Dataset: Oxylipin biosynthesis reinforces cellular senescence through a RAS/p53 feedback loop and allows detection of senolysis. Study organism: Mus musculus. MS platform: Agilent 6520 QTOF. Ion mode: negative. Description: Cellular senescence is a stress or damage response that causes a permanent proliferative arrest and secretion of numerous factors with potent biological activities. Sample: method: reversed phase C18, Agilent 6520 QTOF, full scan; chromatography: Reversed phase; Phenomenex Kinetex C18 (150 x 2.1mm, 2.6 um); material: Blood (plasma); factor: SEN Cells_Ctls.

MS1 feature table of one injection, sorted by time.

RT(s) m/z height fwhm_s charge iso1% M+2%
1358 925.113 2.3e3 36 - - -
1358 768.546 1.6e3 77 - - -
1358 746.619 1.4e3 44 - - -
1358 585.351 1.4e3 8 - - -
1358 271.134 1.3e3 7 - - -
1358 819.562 1.3e3 6 - - -
1358 321.173 1.2e3 20 - - -
1358 657.554 1.2e3 15 - - -
1358 790.724 1.2e3 16 - - -
1358 215.138 1.1e3 7 - - -
1358 523.398 1.1e3 8 - - -
1358 867.564 1.0e3 17 - - -
1358 760.526 9.9e2 44 - - -
1358 788.515 9.8e2 10 - - -
1358 423.307 9.5e2 12 - - -
1358 797.521 9.0e2 9 - - -
1358 726.533 7.7e2 11 - - -
1359 221.153 2.0e3 20 - - -
1359 125.060 2.0e3 51 - - -
1359 307.259 1.2e3 12 - - -
1359 223.026 1.1e3 9 - - -
1359 653.463 7.9e2 11 - - -
1360 727.587 1.6e3 23 - - -
1360 139.109 1.5e3 67 - - -
1360 409.321 1.4e3 9 - - -
1360 151.109 1.0e3 47 - - -
1360 822.558 9.6e2 23 - - -
1360 167.138 8.3e2 15 - - -
1361 443.254 2.3e3 24 - - -
1361 199.165 2.3e3 8 - - -
1361 332.267 1.8e3 36 - - -
1361 194.989 1.8e3 33 - - -
1361 747.509 1.6e3 9 - - -
1361 795.532 1.5e3 15 1 56 -
1361 655.419 1.4e3 12 - - -
1361 293.177 1.4e3 15 - - -
1361 697.444 1.1e3 7 - - -
1361 891.541 1.1e3 13 - - -
1361 648.474 1.0e3 12 - - -
1361 853.551 9.3e2 28 - - -
1361 353.307 8.6e2 8 - - -
1361 890.579 7.6e2 20 - - -
1362 795.553 1.3e3 51 - - -
1362 473.305 1.1e3 13 - - -
1362 525.401 8.8e2 8 - - -
1363 490.327 1.1e3 27 - - -
1363 509.402 1.1e3 6 - - -
1363 195.171 8.9e2 11 - - -
1363 88.988 8.2e2 11 - - -
1363 714.507 7.6e2 12 - - -
1364 751.541 2.3e3 49 - - -
1364 791.551 1.8e3 22 - - -
1364 819.579 1.4e3 17 - - -
1364 811.663 1.2e3 6 - - -
1364 357.220 9.9e2 12 - - -
1365 131.070 1.5e3 71 - - -
1365 737.528 1.2e3 44 - - -
1365 298.231 1.2e3 16 - - -
1365 157.049 1.1e3 9 - - -
1366 535.467 1.7e3 13 - - -
1366 145.052 1.6e3 42 - - -
1366 137.059 1.2e3 30 - - -
1366 205.157 9.5e2 9 - - -
1366 135.078 8.7e2 24 - - -
1366 193.086 8.1e2 9 - - -
1367 229.170 1.9e3 9 - - -
1367 585.523 1.4e3 18 - - -
1367 323.215 1.2e3 12 - - -
1367 960.761 1.1e3 40 - - -
1367 611.425 1.1e3 6 - - -
1367 307.256 9.1e2 9 - - -
1367 811.521 8.6e2 5 - - -
1368 537.491 2.2e3 7 - - -
1368 820.553 1.9e3 43 - - -
1368 184.177 1.2e3 27 - - -
1368 181.121 1.1e3 47 - - -
1368 451.336 9.4e2 9 - - -
1368 243.150 8.4e2 7 - - -
1369 221.156 1.9e3 20 - - -
1369 167.071 1.5e3 21 - - -
1369 325.238 1.3e3 19 - - -
1369 183.066 1.3e3 16 - - -
1369 165.125 1.0e3 45 - - -
1369 403.283 1.0e3 12 - - -
1369 114.066 8.5e2 21 - - -
1370 841.572 2.3e3 22 - - -
1370 403.292 2.1e3 16 - - -
1370 384.232 8.8e2 12 - - -
1370 761.520 8.6e2 8 - - -
1370 779.534 7.7e2 12 - - -
1371 211.129 1.5e3 12 - - -
1371 533.987 1.2e3 21 - - -
1371 523.403 1.1e3 12 - - -
1371 323.227 1.0e3 14 - - -
1371 439.323 1.0e3 21 - - -
1372 237.216 2.1e3 9 - - -
1372 736.527 1.5e3 57 - - -
1372 727.589 1.5e3 12 - - -
1372 171.065 1.2e3 7 - - -
1372 153.055 1.1e3 14 - - -
